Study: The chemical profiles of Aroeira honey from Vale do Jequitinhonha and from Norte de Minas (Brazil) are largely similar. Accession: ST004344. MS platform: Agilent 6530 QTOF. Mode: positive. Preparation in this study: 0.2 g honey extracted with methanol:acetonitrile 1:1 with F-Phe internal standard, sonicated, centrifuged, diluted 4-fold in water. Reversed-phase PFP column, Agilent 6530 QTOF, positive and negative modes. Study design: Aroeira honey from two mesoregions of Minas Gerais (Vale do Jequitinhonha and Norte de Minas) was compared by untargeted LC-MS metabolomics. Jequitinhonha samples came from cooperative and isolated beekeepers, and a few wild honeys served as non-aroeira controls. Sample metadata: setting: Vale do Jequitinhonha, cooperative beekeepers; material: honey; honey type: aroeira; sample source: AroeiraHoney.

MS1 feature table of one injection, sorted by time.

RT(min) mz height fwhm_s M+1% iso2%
11.55 475.095 1.1e3 4 - -
11.56 171.099 2.7e3 5 - -
11.56 407.121 2.5e3 6 - -
11.56 153.088 2.3e3 6 - -
11.56 252.107 2.3e3 7 - -
11.56 609.259 2.2e3 3 56 -
11.56 453.113 2.0e3 4 - -
11.56 136.110 1.7e3 35 - -
11.56 443.159 1.4e3 5 - -
11.56 477.821 1.4e3 58 - -
11.56 253.106 1.2e3 4 - -
11.56 371.100 1.1e3 5 - -
11.57 213.077 2.1e3 5 - -
11.57 281.097 1.5e3 14 - -
11.57 111.042 1.5e3 8 - -
11.57 489.233 1.2e3 7 - -
11.57 253.102 1.2e3 4 - -
11.57 263.151 1.2e3 5 - -
11.58 365.104 1.6e3 16 - -
11.58 241.121 1.5e3 3 - -
11.58 245.077 1.5e3 39 - -
11.58 388.194 1.5e3 4 - -
11.58 251.123 1.3e3 6 - -
11.58 330.122 1.3e3 3 - -
11.58 194.073 1.2e3 4 - -
11.58 391.146 1.1e3 5 - -
11.58 316.952 1.1e3 7 - -
11.58 339.135 1.1e3 7 - -
11.59 102.126 2.3e3 85 - -
11.59 641.333 2.3e3 5 - -
11.59 137.058 1.6e3 22 - -
11.59 124.989 1.3e3 16 - -
11.59 239.123 1.2e3 7 - -
11.59 152.014 1.1e3 10 - -
11.59 325.111 1.1e3 7 - -
11.59 478.169 1.5e3 5 - -
11.59 361.149 1.1e3 7 - -
11.60 267.113 4.2e3 8 - -
11.60 229.139 2.6e3 6 - -
11.60 116.974 1.5e3 26 - -
11.60 150.124 1.4e3 17 - -
11.61 349.094 1.8e3 9 - -
11.61 528.222 1.6e3 4 - -
11.61 170.994 1.1e3 11 - -
11.62 261.100 2.3e3 5 - -
11.62 181.053 1.8e3 7 - -
11.62 110.068 1.1e3 13 - -
11.62 186.144 1.1e3 4 - -
11.63 227.122 2.9e3 7 - -
11.63 201.120 1.4e3 21 - -
11.63 213.074 1.3e3 5 - -
11.63 385.145 1.1e3 4 - -
11.64 412.173 1.7e3 5 - -
11.64 237.105 1.4e3 5 - -
11.64 137.096 1.2e3 7 - -
11.65 537.252 3.7e3 4 - -
11.65 195.091 2.4e3 6 - -
11.65 293.127 2.1e3 4 - -
11.65 315.155 2.0e3 12 - -
11.65 217.078 1.6e3 5 - -
11.65 224.139 1.4e3 17 - -
11.65 223.128 3.8e3 6 - -
11.65 191.101 2.4e3 6 - -
11.65 151.111 1.3e3 5 - -
11.65 116.929 1.2e3 18 - -
11.65 532.295 1.2e3 3 - -
11.66 414.191 1.9e3 4 - -
11.67 118.917 2.3e3 13 - -
11.67 243.119 2.1e3 7 - -
11.67 337.116 1.7e3 9 - -
11.67 446.166 1.4e3 6 - -
11.68 373.181 4.0e3 4 26 -
11.68 318.124 1.6e3 4 - -
11.68 255.157 1.3e3 5 - -
11.68 325.268 1.1e3 6 - -
11.69 406.215 3.6e3 4 32 -
11.69 128.949 1.8e3 24 - -
11.69 265.021 1.8e3 11 - -
11.69 455.178 1.6e3 12 - -
11.69 207.028 1.1e3 12 - -
11.70 410.149 2.6e3 4 - -
11.70 353.095 2.4e3 4 - -
11.70 273.167 1.8e3 15 - -
11.70 441.800 1.5e3 50 - -
11.70 632.257 1.3e3 6 - -
11.70 395.201 1.1e3 6 - -
11.70 383.122 1.0e3 7 - -
11.70 130.063 2.8e3 5 - -
11.70 432.186 1.8e3 4 - -
11.70 334.152 1.7e3 4 - -
11.70 283.094 1.2e3 4 - -
11.70 122.134 1.1e3 4 - -
11.71 352.097 1.4e3 16 - -
11.72 108.078 3.4e3 50 - -
11.72 211.086 2.8e3 7 - -
11.72 331.105 1.8e3 15 - -
11.72 243.153 1.6e3 5 - -
11.72 217.100 1.4e3 5 - -
11.73 105.031 1.3e3 9 - -
11.73 307.116 1.2e3 7 - -
11.74 293.127 4.4e3 6 21 -
11.74 415.163 1.4e3 5 - -
11.74 126.966 1.3e3 12 - -
11.74 342.123 1.1e3 5 - -
11.75 369.061 2.0e3 18 - -
11.75 303.144 1.9e3 12 - -
11.75 311.107 1.5e3 4 - -
11.75 289.152 1.5e3 4 - -
11.75 313.176 1.1e3 8 - -
11.75 393.114 4.6e3 5 - -
11.75 344.146 2.5e3 5 - -
11.75 142.120 1.5e3 5 - -
11.75 114.091 1.4e3 9 - -
11.75 325.121 1.4e3 5 - -
11.75 307.109 1.2e3 4 - -
11.75 225.147 1.2e3 4 - -
11.75 371.100 1.1e3 3 - -
11.75 162.109 1.1e3 4 - -
11.75 104.105 1.1e3 11 - -
11.76 241.942 2.5e3 72 - -
11.76 217.049 2.2e3 5 - -
11.76 288.977 1.9e3 4 - -
11.76 371.064 1.7e3 4 - -
11.76 417.195 1.5e3 7 - -
11.76 221.026 1.5e3 3 - -
11.76 402.088 1.4e3 4 - -
11.76 389.203 1.4e3 5 - -
11.76 359.021 1.4e3 3 - -
11.76 249.104 1.3e3 6 - -
11.76 270.117 1.2e3 4 - -
11.76 179.104 1.2e3 7 - -
11.76 368.064 1.1e3 11 - -
11.77 237.005 4.6e3 4 - -
11.77 495.095 4.0e3 3 - -
11.77 309.129 4.0e3 3 - -
11.77 379.106 3.3e3 4 - -
11.77 469.151 3.1e3 4 - -
11.77 363.119 2.7e3 4 - -
11.77 232.026 2.4e3 4 - -
11.77 194.971 2.0e3 4 - -
11.77 149.093 1.8e3 23 - -
11.77 331.170 1.7e3 11 - -
11.77 365.030 1.6e3 3 - -
11.77 386.109 1.5e3 4 - -
11.77 194.992 1.5e3 4 - -
11.77 119.084 1.3e3 17 - -
11.77 351.138 1.2e3 6 - -
11.77 248.957 1.2e3 3 - -
11.77 323.133 1.2e3 3 - -
11.77 167.033 1.2e3 11 - -
11.77 387.101 1.1e3 4 - -
11.78 175.022 3.3e3 3 - -
11.78 262.237 3.1e3 5 - -
11.78 107.047 3.1e3 6 - -
11.78 365.115 2.2e3 5 - -
11.78 427.135 1.5e3 5 - -
11.78 364.126 1.4e3 4 - -
11.78 306.102 1.4e3 3 - -
11.78 161.093 1.3e3 5 - -
11.78 105.039 1.2e3 5 - -
11.78 193.071 1.2e3 9 - -
11.78 361.218 1.1e3 7 - -
11.78 136.020 1.1e3 11 - -
11.79 237.107 3.0e3 5 - -
11.79 121.028 1.7e3 3 - -
11.79 223.062 1.6e3 5 - -
11.79 151.109 1.3e3 16 - -
11.79 441.292 1.2e3 4 - -
11.79 265.094 1.2e3 6 - -
11.79 453.179 1.2e3 4 - -
11.79 327.135 1.1e3 7 - -
11.80 283.084 4.5e3 5 - -
11.80 209.115 4.5e3 4 - -
11.80 181.120 2.9e3 6 - -
11.80 289.097 2.7e3 6 - -
11.80 121.099 2.3e3 5 - -
11.80 382.152 2.2e3 5 - -
11.80 163.111 2.2e3 6 - -
11.80 133.099 1.8e3 18 - -
11.80 153.127 1.5e3 6 - -
11.80 253.103 1.5e3 8 - -
11.80 591.204 1.1e3 6 - -
11.80 179.139 1.1e3 6 - -
11.80 269.063 1.0e3 12 - -
11.80 336.103 1.0e3 16 - -
11.81 191.104 3.9e3 5 - -
11.81 291.194 3.4e3 11 26 -
11.81 246.204 3.3e3 4 29 -
11.81 111.042 2.5e3 7 - -
11.81 315.148 1.9e3 6 - -
11.81 270.111 1.7e3 5 - -
11.81 385.113 1.5e3 5 - -
11.81 235.092 1.1e3 10 - -
11.81 210.122 1.7e3 4 - -
11.81 210.144 1.5e3 3 - -
11.82 315.107 2.5e3 4 - -
11.82 118.915 2.2e3 9 - -
11.82 352.096 1.8e3 16 - -
11.82 279.158 1.4e3 8 - -
11.82 281.044 1.4e3 13 - -
